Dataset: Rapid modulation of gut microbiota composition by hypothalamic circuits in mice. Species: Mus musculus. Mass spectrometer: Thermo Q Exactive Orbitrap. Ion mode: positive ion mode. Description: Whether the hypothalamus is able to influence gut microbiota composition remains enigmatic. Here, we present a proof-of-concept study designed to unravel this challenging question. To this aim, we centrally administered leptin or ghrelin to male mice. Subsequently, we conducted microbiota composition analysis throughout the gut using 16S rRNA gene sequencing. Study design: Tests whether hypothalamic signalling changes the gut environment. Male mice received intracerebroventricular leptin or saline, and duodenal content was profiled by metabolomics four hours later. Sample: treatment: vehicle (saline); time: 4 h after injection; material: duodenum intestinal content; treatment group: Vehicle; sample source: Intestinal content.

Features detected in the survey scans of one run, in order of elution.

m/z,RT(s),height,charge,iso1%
480.6543,875,9.9e4,-,-
198.0875,875,8.6e4,-,-
326.1817,875,8.2e4,-,-
189.1021,875,6.0e4,-,-
389.1208,878,9.3e5,1,11
185.0707,878,7.8e5,-,-
222.0290,878,7.6e5,-,-
297.1318,878,7.2e5,1,8
124.9997,878,6.5e5,-,-
572.1864,878,2.7e5,-,-
98.9837,878,2.5e5,-,-
166.0263,878,2.2e5,-,-
561.1964,878,1.9e5,-,-
441.1751,878,1.1e5,-,-
405.0926,878,8.0e4,-,-
140.0107,878,8.0e4,-,-
770.8464,878,7.5e4,-,-
117.0676,878,4.4e4,-,-
302.5654,881,1.4e5,-,-
114.0347,881,1.2e5,-,-
99.0553,881,6.6e4,-,-
187.0712,881,6.3e4,-,-
184.0845,884,5.0e5,-,-
278.1601,884,4.6e5,-,-
555.3131,884,1.7e5,-,-
437.2612,884,1.6e5,-,-
184.0042,884,1.6e5,-,-
427.1052,884,6.9e4,-,-
181.1335,884,5.0e4,-,-
178.0861,884,4.4e4,-,-
200.0918,884,4.2e4,-,-
104.0706,887,1.1e6,-,-
62.0603,887,8.1e5,-,-
269.1604,887,7.3e5,-,-
385.2552,887,2.2e5,-,-
428.2864,887,1.5e5,-,-
383.2035,887,6.1e4,-,-
154.1338,890,7.5e5,-,-
136.0481,890,3.4e5,-,-
283.9978,890,7.1e4,-,-
274.0422,890,4.9e4,-,-
109.0717,890,4.4e4,-,-
505.2532,890,4.2e4,-,-
322.1869,894,1.5e6,-,-
123.0552,894,1.1e6,-,-
359.2396,894,2.2e5,-,-
340.1792,894,1.7e5,-,-
679.3516,894,1.7e5,-,-
440.2198,894,8.6e4,-,-
453.2453,894,4.7e4,-,-
164.1070,894,4.2e4,-,-
110.0549,894,4.1e4,-,-
100.0757,897,1.8e6,-,-
331.2335,897,4.2e5,1,19
374.2394,897,2.7e5,-,-
395.2285,897,2.2e5,-,-
365.2179,897,2.0e5,-,-
300.6820,897,1.9e5,-,-
225.1231,897,1.7e5,-,-
356.1926,897,1.7e5,-,-
112.0504,897,1.3e5,-,-
397.7474,897,1.2e5,-,-
634.3221,897,1.1e5,-,-
432.2805,897,8.7e4,-,-
454.3020,897,5.8e4,-,-
257.1604,897,5.0e4,-,-
759.5710,897,4.8e4,-,-
123.0995,897,4.0e4,-,-
377.3241,897,4.0e4,-,-
133.0987,897,3.8e4,-,-
157.0608,900,4.3e5,-,-
171.0763,900,1.6e5,-,-
457.2401,900,7.5e4,-,-
465.1061,900,7.0e4,-,-
170.1175,900,5.1e4,-,-
355.2837,900,5.1e4,-,-
103.9553,900,5.1e4,-,-
133.0800,900,4.7e4,-,-
176.1029,900,3.9e4,-,-
262.0504,903,8.1e5,-,-
304.0223,903,3.3e5,-,-
133.0277,903,3.3e5,-,-
248.0214,903,2.9e5,-,-
169.0607,903,2.3e5,-,-
252.9768,903,2.2e5,-,-
137.9832,903,1.6e5,-,-
345.2239,903,9.4e4,-,-
299.0669,903,8.3e4,-,-
194.0482,903,6.1e4,-,-
412.1127,903,5.6e4,-,-
139.9879,903,4.9e4,-,-
86.0236,903,3.9e4,-,-
186.1362,907,4.5e5,2,21
371.2649,907,1.7e5,-,-
322.2121,907,1.7e5,-,-
257.9321,907,8.2e4,-,-
271.0744,907,5.1e4,-,-
219.1338,907,4.5e4,-,-
396.3103,907,3.8e4,-,-
179.0814,907,3.7e4,-,-
122.0708,907,3.5e4,-,-
294.1809,910,4.2e5,-,-
197.1033,910,2.5e5,-,-
262.8877,910,4.9e4,-,-
227.1137,913,3.8e5,-,-
142.9385,913,2.0e5,-,-
361.2442,913,1.5e5,-,-
357.2491,913,1.5e5,-,-
345.2493,913,1.4e5,-,-
389.2502,913,1.2e5,-,-
192.1362,913,1.1e5,-,-
132.1071,913,8.6e4,-,-
158.9124,913,6.8e4,-,-
326.0042,913,6.7e4,-,-
234.9468,913,6.4e4,-,-
212.1393,913,4.7e4,-,-
308.0905,913,4.4e4,-,-
782.5677,913,4.1e4,-,-
123.0553,916,9.8e5,-,-
114.0628,916,4.7e5,-,-
183.9650,916,1.2e5,-,-
132.0977,916,8.4e4,-,-
220.1078,916,8.3e4,-,-
389.2362,916,5.2e4,-,-
100.0393,916,5.0e4,-,-
164.9205,916,4.7e4,-,-
533.3273,916,4.4e4,-,-
326.1819,919,2.9e5,-,-
397.2188,919,1.0e5,-,-
188.1392,919,8.7e4,-,-
515.3182,919,6.0e4,-,-
240.1704,923,9.4e5,1,12
319.1398,923,8.8e5,1,14
184.1080,923,1.9e5,-,-
471.2923,923,4.2e4,-,-
95.0635,923,4.1e4,-,-
126.0550,926,1.3e6,-,-
189.1345,926,3.7e5,-,-
375.2351,926,8.3e4,-,-
200.1029,926,7.0e4,-,-
317.2180,932,4.9e5,-,-
361.2442,932,3.1e5,-,-
356.1926,932,1.7e5,-,-
323.1821,932,1.4e5,-,-
147.0435,932,1.4e5,-,-
282.1784,932,6.5e4,-,-
291.0325,932,4.9e4,-,-
413.2137,932,4.5e4,-,-
190.0974,935,7.8e5,1,11
83.0812,935,1.4e5,-,-
114.0997,935,1.0e5,-,-
279.6860,935,5.7e4,-,-
145.0971,935,3.9e4,-,-
81.0646,935,3.8e4,-,-
444.2814,938,6.7e4,-,-
442.2768,938,5.4e4,-,-
133.0984,938,3.8e4,-,-
584.3396,945,1.7e5,1,37
192.0618,945,1.2e5,-,-
148.9934,945,8.1e4,-,-
90.9766,945,8.1e4,-,-
383.2033,945,6.7e4,-,-
198.0972,945,5.4e4,-,-
94.0451,945,5.1e4,-,-
213.9827,945,4.7e4,-,-
158.9640,945,4.6e4,-,-
181.0899,945,4.4e4,-,-
168.0253,945,4.2e4,-,-
458.2721,945,4.2e4,-,-
255.1449,948,8.6e5,-,-
151.0352,948,7.9e5,1,5
416.2610,948,1.7e5,-,-
374.2394,948,9.3e4,-,-
132.0768,951,5.6e5,-,-
388.2547,951,2.8e5,-,-
371.2397,951,1.1e5,-,-
152.0360,951,7.5e4,-,-
199.9752,951,5.0e4,-,-
154.9902,951,4.9e4,-,-
142.9480,951,3.8e4,-,-
126.0549,955,1.8e6,-,-
137.0458,955,1.2e6,-,-
347.2285,955,5.6e5,-,-
110.0601,955,2.6e5,-,-
107.9669,955,2.4e5,-,-
165.0509,955,2.1e5,-,-
203.1390,955,1.8e5,-,-
131.1179,955,1.4e5,-,-
141.0658,955,1.2e5,-,-
175.1075,955,1.2e5,-,-
201.1232,955,1.1e5,-,-
229.1546,955,1.0e5,-,-
435.2347,955,9.9e4,-,-
139.0947,955,8.4e4,-,-
121.0837,955,7.4e4,-,-
241.1544,955,7.4e4,-,-
123.9408,955,6.0e4,-,-
210.1124,955,5.9e4,-,-
115.0725,955,5.4e4,-,-
160.1332,955,4.9e4,-,-
426.3205,955,4.7e4,-,-
170.1174,955,4.5e4,-,-
193.0971,955,4.3e4,-,-
123.0994,955,4.1e4,-,-
167.0485,955,3.7e4,-,-
122.0693,955,3.6e4,-,-
271.1523,958,2.5e5,2,36
541.2980,958,1.5e5,-,-
418.2655,958,1.4e5,-,-
174.1026,958,5.1e4,-,-
260.1966,961,1.5e6,1,13
259.0856,964,7.2e5,-,-
345.2240,964,3.9e5,-,-
375.2344,964,1.8e5,-,-
312.1662,964,7.4e4,-,-
228.1283,964,5.5e4,-,-
97.0635,964,3.7e4,-,-
79.9897,967,7.9e5,-,-
67.0418,967,4.0e5,-,-
331.2085,967,2.4e5,-,-
294.2172,967,1.8e5,-,-
83.0400,967,1.7e5,-,-
343.2083,967,1.2e5,-,-
82.0524,967,1.1e5,-,-
209.0517,967,8.0e4,-,-
205.1187,967,7.3e4,-,-
154.0611,967,5.4e4,-,-
174.1237,967,4.3e4,-,-
124.0392,967,4.2e4,-,-
355.2837,967,3.5e4,-,-
150.0583,971,1.5e6,-,-
118.0791,971,1.4e6,-,-
88.0757,971,8.9e5,-,-
164.0846,971,7.6e5,-,-
157.0738,971,6.9e5,-,-
187.0698,971,5.0e5,-,-
306.1590,971,3.8e5,-,-
311.1458,971,3.8e5,-,-
320.1570,971,2.0e5,-,-
333.1276,971,1.8e5,-,-
416.2612,971,1.6e5,-,-
93.0448,971,1.5e5,-,-
269.1352,971,1.4e5,-,-
339.1424,971,1.3e5,-,-
342.1388,971,1.1e5,-,-
194.0326,971,1.1e5,-,-
127.0325,971,1.0e5,-,-
365.0650,971,8.6e4,-,-
216.0144,971,4.2e4,-,-
353.2681,971,3.8e4,-,-
200.0406,974,2.6e5,-,-
317.2180,974,2.1e5,-,-
409.2440,974,2.0e5,-,-
83.0803,974,1.5e5,-,-
152.0819,974,1.2e5,-,-
256.0013,974,1.0e5,-,-
497.2826,974,9.0e4,-,-
81.0644,974,4.3e4,-,-
115.0726,974,3.8e4,-,-
131.1204,974,3.4e4,-,-
214.2527,974,3.4e4,-,-
208.1807,977,3.7e5,-,-
274.2122,977,1.8e5,-,-
166.0974,977,1.1e5,-,-
249.1449,977,1.0e5,-,-
349.1900,977,8.2e4,-,-
186.0873,977,5.5e4,-,-
124.0869,980,1.5e6,1,6
107.9668,980,2.1e5,-,-
343.2334,980,5.4e4,-,-
123.0552,983,1.1e6,-,-
161.1284,983,6.6e5,-,-
61.0399,983,3.9e5,-,-
279.1679,983,2.3e5,-,-
509.2754,983,2.0e5,-,-
253.1291,983,1.5e5,-,-
83.0407,983,1.5e5,-,-
278.1529,983,1.3e5,-,-
114.0344,983,1.0e5,-,-
412.2494,983,6.5e4,-,-
139.9879,983,4.1e4,-,-
175.1436,987,1.8e6,1,8
322.2121,987,2.8e5,-,-
347.2285,987,2.3e5,-,-
376.2955,987,1.1e5,-,-
219.0828,987,8.6e4,-,-
138.0662,987,7.8e4,-,-
241.1544,987,5.9e4,-,-
83.0494,987,5.4e4,-,-
122.0709,987,5.1e4,-,-
256.1751,987,4.0e4,-,-
167.1179,987,4.0e4,-,-
349.2301,990,1.5e6,-,-
176.1164,990,1.0e6,1,22
197.1008,990,1.0e6,1,6
130.0974,990,5.6e5,-,-
303.2022,990,2.9e5,-,-
158.0924,990,2.7e5,-,-
146.1651,990,2.3e5,-,-
212.1391,990,1.9e5,-,-
120.0946,990,1.4e5,-,-
275.0434,990,1.2e5,-,-
358.1844,990,1.1e5,-,-
134.0711,990,9.0e4,-,-
213.0746,990,7.8e4,-,-
184.1442,990,7.4e4,-,-
157.1083,990,5.5e4,-,-
489.1144,993,3.0e5,1,19
371.2119,993,2.4e5,-,-
83.0806,993,1.5e5,-,-
294.2270,993,3.5e4,-,-
206.1651,996,9.9e4,-,-
170.0923,999,1.8e6,1,7
86.0964,999,1.7e6,-,-
274.1869,999,1.3e6,1,11
94.0620,999,1.0e6,-,-
123.0552,999,8.8e5,-,-
156.0720,999,6.2e5,-,-
260.1714,999,5.8e5,-,-
70.0653,999,4.0e5,-,-
181.1334,999,3.5e5,-,-
125.0759,999,2.7e5,-,-
138.1157,999,2.5e5,-,-
133.0987,999,2.5e5,-,-
133.0316,999,2.4e5,-,-
241.1293,999,2.2e5,-,-
338.1818,999,2.0e5,-,-
87.0440,999,1.8e5,-,-
152.0541,999,1.5e5,-,-
345.2129,999,1.4e5,-,-
123.0975,999,1.4e5,-,-
79.0430,999,1.4e5,-,-
117.0658,999,1.3e5,-,-
77.0912,999,1.3e5,-,-
199.1314,999,9.8e4,-,-
191.1390,999,7.7e4,-,-
282.0781,999,7.5e4,-,-
198.0972,999,7.3e4,-,-
83.0494,999,6.2e4,-,-
216.1228,999,6.0e4,-,-
84.0663,999,5.6e4,-,-
172.1331,999,4.8e4,-,-
246.1809,1003,8.4e5,-,-
257.1241,1003,6.3e5,-,-
180.0866,1003,5.9e5,-,-
90.0520,1003,1.0e5,-,-
199.9752,1003,5.5e4,-,-
114.0629,1006,3.0e5,-,-
317.2180,1006,1.8e5,-,-
374.2393,1006,6.7e4,-,-
80.9479,1006,4.5e4,-,-
83.0676,1009,4.6e4,-,-
112.0870,1012,1.7e6,1,7
214.6468,1012,1.4e6,2,20
123.0552,1012,1.0e6,-,-
130.0974,1012,6.1e5,-,-
570.3245,1012,4.9e5,1,22
333.2129,1012,2.2e5,-,-
120.0947,1012,2.1e5,-,-
373.2187,1012,1.2e5,-,-
209.1031,1012,9.9e4,-,-
186.1236,1012,6.5e4,-,-
292.2013,1012,5.4e4,-,-
237.0085,1012,5.3e4,-,-
179.1178,1012,4.9e4,-,-
264.0274,1012,4.2e4,-,-
181.1083,1012,4.1e4,-,-
79.9897,1016,8.5e5,-,-
136.0481,1016,6.9e5,-,-
137.1034,1016,5.0e5,-,-
129.1022,1016,4.5e5,-,-
148.1098,1016,3.7e5,-,-
169.0944,1016,3.1e5,-,-
242.6416,1016,3.0e5,2,27
146.1652,1016,3.0e5,-,-
343.2083,1016,2.9e5,-,-
160.0968,1016,2.8e5,-,-
191.0766,1016,2.5e5,-,-
187.1804,1016,2.4e5,-,-
315.2000,1016,2.2e5,-,-
288.2278,1016,1.7e5,-,-
247.0373,1016,1.5e5,-,-
312.1773,1016,1.3e5,-,-
347.2033,1016,9.8e4,-,-
167.0814,1016,9.4e4,-,-
330.1785,1016,7.6e4,-,-
148.0870,1016,6.8e4,-,-
228.1704,1016,5.6e4,-,-
143.1179,1016,5.1e4,-,-
192.1230,1016,4.7e4,-,-
341.2178,1016,4.6e4,-,-
172.1079,1016,4.0e4,-,-
76.0393,1019,1.6e6,-,-
232.1653,1019,9.3e5,-,-
272.1713,1019,5.2e5,-,-
83.0811,1019,1.2e5,-,-
152.0220,1019,1.0e5,-,-
386.2391,1019,7.4e4,-,-
214.1185,1019,5.1e4,-,-
110.0270,1019,5.1e4,-,-
